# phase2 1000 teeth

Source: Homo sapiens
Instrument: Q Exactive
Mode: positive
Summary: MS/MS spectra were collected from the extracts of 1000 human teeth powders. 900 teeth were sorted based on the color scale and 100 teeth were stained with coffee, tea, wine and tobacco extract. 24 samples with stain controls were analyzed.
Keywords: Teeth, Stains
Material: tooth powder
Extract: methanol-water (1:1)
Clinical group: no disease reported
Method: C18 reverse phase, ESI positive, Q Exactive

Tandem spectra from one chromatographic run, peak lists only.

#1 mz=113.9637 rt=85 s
79.0543 | 1
86.0601 | 22
90.9477 | 100
91.0010 | 1
91.0574 | 20
96.0442 | 2
96.0806 | 4
97.0649 | 2
108.9583 | 26
113.9637 | 26

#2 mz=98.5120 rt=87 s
77.9989 | 10
87.0041 | 100
90.9477 | 12
96.0093 | 10

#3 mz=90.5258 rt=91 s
79.0180 | 100
88.0232 | 41

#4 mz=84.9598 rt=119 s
84.9598 | 100
85.0283 | 9
85.0397 | 10
85.0479 | 12
85.0650 | 4
85.0760 | 12

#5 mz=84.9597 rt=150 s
84.9597 | 100
85.0284 | 10
85.0397 | 14
85.0477 | 6
85.0648 | 3
85.0760 | 10
85.0838 | 3

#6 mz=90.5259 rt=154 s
79.0181 | 100
88.0232 | 56

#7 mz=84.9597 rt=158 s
84.9598 | 100
85.0286 | 4
85.0396 | 11
85.0477 | 4
85.0647 | 2
85.0759 | 5
85.0841 | 3

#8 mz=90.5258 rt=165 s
77.0715 | 3
79.0181 | 100
88.0233 | 36

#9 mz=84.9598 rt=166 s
83.9488 | 3
84.9598 | 100
85.0282 | 4
85.0397 | 17
85.0477 | 4
85.0651 | 5
85.0761 | 13

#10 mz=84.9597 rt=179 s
84.9112 | 2
84.9598 | 100
85.0287 | 5
85.0399 | 18
85.0649 | 3
85.0760 | 12

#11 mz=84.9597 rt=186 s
84.9598 | 100
85.0286 | 5
85.0397 | 19
85.0516 | 3
85.0644 | 3
85.0762 | 18
85.0841 | 4

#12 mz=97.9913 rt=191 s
87.0042 | 100
90.9095 | 19
90.9475 | 34
96.0094 | 26

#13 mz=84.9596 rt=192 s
84.9598 | 100
85.0286 | 3
85.0397 | 16
85.0474 | 3
85.0650 | 5
85.0761 | 16

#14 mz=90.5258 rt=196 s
76.5153 | 33
79.0181 | 100
88.0235 | 55

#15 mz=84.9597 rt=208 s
84.9597 | 100
85.0287 | 4
85.0397 | 18
85.0473 | 5
85.0762 | 14

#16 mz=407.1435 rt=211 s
168.0156 | 17
169.0235 | 2
199.0343 | 4
211.0705 | 4
223.1071 | 4
227.0654 | 7
239.1018 | 6
283.1298 | 1
289.1169 | 6
301.1540 | 10
302.0882 | 6
320.0996 | 15
321.1066 | 4
323.1619 | 3
338.1097 | 6
345.1436 | 19
363.1543 | 45
407.1442 | 100

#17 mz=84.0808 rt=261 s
76.1386 | 5
84.0809 | 100

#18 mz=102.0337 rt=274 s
79.0180 | 100
84.0445 | 22
85.0285 | 8
88.0232 | 39

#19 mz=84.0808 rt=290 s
84.0445 | 100
84.0559 | 14
84.0809 | 57

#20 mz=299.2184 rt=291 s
107.0489 | 3
182.0722 | 3
187.1113 | 2
197.0957 | 11
215.1064 | 100
225.1019 | 2
257.1529 | 44

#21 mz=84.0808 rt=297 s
84.0445 | 100
84.0559 | 15
84.0809 | 60

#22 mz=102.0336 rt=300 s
79.0180 | 100
84.0445 | 33
85.0284 | 8
88.0231 | 45

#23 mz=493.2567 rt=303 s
90.9766 | 3
149.0959 | 4
165.0911 | 8
220.9350 | 4
245.0802 | 7
257.1149 | 2
283.1685 | 3
285.1121 | 2
287.1275 | 26
288.9212 | 4
313.1431 | 5
328.1641 | 2
329.1748 | 5
357.1471 | 100
425.1324 | 7
451.2119 | 4
475.2471 | 3
493.2563 | 48

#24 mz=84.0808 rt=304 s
84.0445 | 100
84.0557 | 16
84.0809 | 66

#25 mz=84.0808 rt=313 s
84.0445 | 100
84.0559 | 16
84.0809 | 71

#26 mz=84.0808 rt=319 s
76.8922 | 5
84.0808 | 100

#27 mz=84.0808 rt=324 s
84.0445 | 100
84.0557 | 19
84.0808 | 81

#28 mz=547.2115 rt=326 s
80.9480 | 9
86.0964 | 7
89.0601 | 3
90.9768 | 5
91.9231 | 2
146.9819 | 24
158.9641 | 2
188.0798 | 2
216.9228 | 11
219.0459 | 2
226.9512 | 3
342.3098 | 9
343.2236 | 6
381.1125 | 15
382.1210 | 100
383.1302 | 2
488.2805 | 13
547.2112 | 39

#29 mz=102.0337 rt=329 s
79.0180 | 100
84.0445 | 47
85.0285 | 12
88.0232 | 42

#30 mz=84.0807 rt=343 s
77.8723 | 5
84.0809 | 100
